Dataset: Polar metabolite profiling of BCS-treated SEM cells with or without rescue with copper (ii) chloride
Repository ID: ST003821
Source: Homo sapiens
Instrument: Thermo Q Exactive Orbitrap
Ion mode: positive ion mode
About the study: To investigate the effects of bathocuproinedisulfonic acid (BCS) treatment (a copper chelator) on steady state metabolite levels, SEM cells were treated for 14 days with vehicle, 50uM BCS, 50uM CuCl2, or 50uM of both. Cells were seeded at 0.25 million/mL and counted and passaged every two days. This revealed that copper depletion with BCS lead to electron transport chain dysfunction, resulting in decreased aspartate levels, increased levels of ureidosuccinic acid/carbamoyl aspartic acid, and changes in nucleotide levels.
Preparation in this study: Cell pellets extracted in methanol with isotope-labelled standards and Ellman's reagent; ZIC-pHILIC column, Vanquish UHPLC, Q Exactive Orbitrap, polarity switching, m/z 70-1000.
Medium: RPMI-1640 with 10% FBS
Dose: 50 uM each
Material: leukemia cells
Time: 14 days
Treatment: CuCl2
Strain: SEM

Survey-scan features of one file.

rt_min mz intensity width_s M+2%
1.89 339.215 3.7e5 13 -
1.89 78.503 3.5e5 7 -
1.89 759.600 3.0e5 10 -
1.89 86.066 2.7e5 7 -
1.92 421.316 7.7e5 9 -
1.92 802.624 7.3e5 17 -
1.92 78.173 6.5e5 7 -
1.92 209.117 6.3e5 12 -
1.92 415.210 6.3e5 9 -
1.92 818.636 6.3e5 15 -
1.92 556.300 6.2e5 10 -
1.92 221.117 5.6e5 12 -
1.92 473.263 4.9e5 6 -
1.92 306.125 4.5e5 9 -
1.92 305.247 4.2e5 13 -
1.92 662.436 3.6e5 6 -
1.92 82.955 3.2e5 9 -
1.92 731.571 3.2e5 7 -
1.92 826.625 3.1e5 10 -
1.94 549.978 8.0e5 10 -
1.94 321.241 7.2e5 12 -
1.94 343.187 7.2e5 9 -
1.94 351.215 7.2e5 12 -
1.94 528.272 6.4e5 9 -
1.94 295.226 6.2e5 16 -
1.94 305.210 6.1e5 12 -
1.94 159.065 6.0e5 10 -
1.94 337.236 5.9e5 13 -
1.94 193.122 5.6e5 15 -
1.94 352.320 5.4e5 16 -
1.94 309.205 5.3e5 13 -
1.94 432.236 5.3e5 6 -
1.94 237.112 5.3e5 9 -
1.94 323.220 4.7e5 16 -
1.94 622.403 4.6e5 10 -
1.94 255.122 4.4e5 10 -
1.94 267.195 4.3e5 10 -
1.94 279.231 4.0e5 12 -
1.94 237.185 3.7e5 12 -
1.94 717.586 3.7e5 19 -
